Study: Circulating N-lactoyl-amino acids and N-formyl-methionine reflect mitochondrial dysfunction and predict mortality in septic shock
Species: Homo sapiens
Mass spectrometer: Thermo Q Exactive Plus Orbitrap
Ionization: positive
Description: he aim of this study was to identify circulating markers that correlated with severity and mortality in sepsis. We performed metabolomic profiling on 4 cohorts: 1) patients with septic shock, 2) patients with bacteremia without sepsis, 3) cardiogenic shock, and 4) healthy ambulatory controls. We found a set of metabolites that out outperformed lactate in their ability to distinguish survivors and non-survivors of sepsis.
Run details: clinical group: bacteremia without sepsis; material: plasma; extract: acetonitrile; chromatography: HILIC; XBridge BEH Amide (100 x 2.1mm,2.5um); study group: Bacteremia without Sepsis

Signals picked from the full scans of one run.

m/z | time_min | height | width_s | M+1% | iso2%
826.775 | 5.48 | 2.4e5 | 7 | - | -
884.677 | 5.48 | 2.4e5 | 5 | - | -
514.833 | 5.48 | 2.2e5 | 7 | - | -
390.859 | 5.48 | 2.1e5 | 7 | - | -
696.779 | 5.48 | 2.1e5 | 7 | - | -
834.690 | 5.48 | 2.0e5 | 9 | - | -
756.679 | 5.48 | 2.0e5 | 12 | - | -
814.724 | 5.48 | 2.0e5 | 6 | - | -
612.849 | 5.48 | 1.9e5 | 5 | - | -
136.071 | 5.48 | 1.8e5 | 12 | - | -
647.789 | 5.48 | 1.7e5 | 5 | - | -
315.879 | 5.48 | 1.6e5 | 12 | - | -
276.908 | 5.48 | 1.0e5 | 9 | - | -
121.916 | 5.48 | 1.0e5 | 5 | - | -
358.853 | 5.48 | 6.2e4 | 6 | - | -
176.883 | 5.50 | 5.5e5 | 16 | - | -
136.930 | 5.50 | 3.0e5 | 9 | - | -
79.990 | 5.50 | 3.0e5 | 14 | - | -
136.995 | 5.50 | 2.9e5 | 9 | - | -
964.677 | 5.50 | 2.3e5 | 7 | - | -
813.726 | 5.50 | 1.7e5 | 5 | - | -
572.780 | 5.50 | 1.5e5 | 12 | - | -
588.811 | 5.50 | 9.4e4 | 12 | - | -
176.869 | 5.52 | 7.5e5 | 15 | - | -
136.947 | 5.52 | 7.5e5 | 15 | - | -
77.927 | 5.52 | 6.4e5 | 13 | - | -
207.978 | 5.52 | 6.2e5 | 6 | - | -
121.923 | 5.52 | 4.3e5 | 15 | - | -
368.926 | 5.52 | 3.7e5 | 6 | - | -
136.958 | 5.52 | 3.6e5 | 13 | - | -
234.933 | 5.52 | 2.8e5 | 13 | - | -
136.923 | 5.52 | 2.8e5 | 14 | - | -
695.784 | 5.52 | 2.4e5 | 7 | - | -
176.886 | 5.52 | 2.0e5 | 16 | - | -
662.859 | 5.52 | 1.7e5 | 6 | - | -
335.877 | 5.52 | 1.6e5 | 12 | - | -
237.925 | 5.52 | 8.8e4 | 6 | - | -
490.834 | 5.52 | 8.3e4 | 13 | - | -
557.875 | 5.53 | 8.9e5 | 6 | - | -
393.957 | 5.53 | 8.3e5 | 6 | - | -
592.921 | 5.53 | 8.2e5 | 5 | - | -
655.851 | 5.53 | 7.9e5 | 6 | - | -
459.898 | 5.53 | 7.7e5 | 6 | - | -
494.944 | 5.53 | 6.4e5 | 3 | - | -
687.889 | 5.53 | 5.9e5 | 3 | - | -
756.838 | 5.53 | 5.8e5 | 6 | - | -
502.843 | 5.53 | 5.1e5 | 6 | - | -
306.889 | 5.53 | 4.7e5 | 6 | - | -
319.910 | 5.53 | 4.5e5 | 6 | - | -
324.918 | 5.53 | 4.2e5 | 6 | - | -
366.911 | 5.53 | 4.1e5 | 5 | - | -
698.797 | 5.53 | 3.8e5 | 6 | - | -
221.933 | 5.53 | 3.8e5 | 6 | - | -
559.873 | 5.53 | 3.7e5 | 6 | - | -
796.773 | 5.53 | 3.6e5 | 6 | - | -
657.852 | 5.53 | 3.5e5 | 6 | - | -
406.864 | 5.53 | 3.3e5 | 6 | - | -
92.062 | 5.53 | 3.3e5 | 5 | - | -
758.839 | 5.53 | 3.1e5 | 6 | - | -
562.863 | 5.53 | 2.9e5 | 6 | - | -
518.874 | 5.53 | 2.4e5 | 5 | - | -
172.973 | 5.53 | 2.4e5 | 6 | - | -
600.820 | 5.53 | 2.3e5 | 6 | - | -
464.887 | 5.53 | 2.3e5 | 5 | - | -
226.941 | 5.53 | 2.3e5 | 3 | - | -
564.882 | 5.53 | 1.8e5 | 6 | - | -
499.832 | 5.53 | 1.8e5 | 5 | - | -
362.855 | 5.53 | 1.7e5 | 5 | - | -
753.828 | 5.53 | 1.7e5 | 6 | - | -
662.818 | 5.53 | 1.5e5 | 8 | - | -
793.760 | 5.53 | 1.3e5 | 6 | - | -
504.822 | 5.53 | 1.2e5 | 6 | - | -
559.853 | 5.53 | 8.9e4 | 5 | - | -
504.841 | 5.55 | 1.9e5 | 5 | - | -
466.904 | 5.55 | 1.6e5 | 5 | - | -
79.925 | 5.55 | 7.8e4 | 10 | - | -
403.942 | 5.57 | 9.0e5 | 5 | - | -
152.022 | 5.57 | 8.9e5 | 5 | - | -
276.850 | 5.57 | 8.4e5 | 16 | - | -
213.006 | 5.57 | 7.6e5 | 5 | - | -
246.004 | 5.57 | 6.0e5 | 6 | - | -
175.050 | 5.57 | 5.1e5 | 5 | - | -
343.981 | 5.57 | 4.9e5 | 3 | - | -
155.041 | 5.57 | 4.6e5 | 5 | - | -
338.002 | 5.57 | 4.6e5 | 5 | - | -
136.949 | 5.57 | 4.5e5 | 14 | - | -
245.944 | 5.57 | 2.7e5 | 5 | - | -
98.926 | 5.57 | 2.7e5 | 15 | - | -
94.933 | 5.57 | 2.3e5 | 15 | - | -
808.650 | 5.57 | 1.6e5 | 8 | - | -
137.818 | 5.57 | 1.5e5 | 12 | - | -
338.888 | 5.57 | 1.3e5 | 10 | - | -
176.888 | 5.57 | 1.2e5 | 15 | - | -
176.902 | 5.57 | 9.4e4 | 15 | - | -
138.920 | 5.59 | 9.3e5 | 19 | - | -
768.694 | 5.59 | 1.7e5 | 14 | - | -
140.918 | 5.59 | 1.6e5 | 16 | - | -
338.851 | 5.59 | 1.2e5 | 15 | - | -
176.849 | 5.59 | 8.8e4 | 5 | - | -
176.796 | 5.59 | 8.2e4 | 15 | - | -
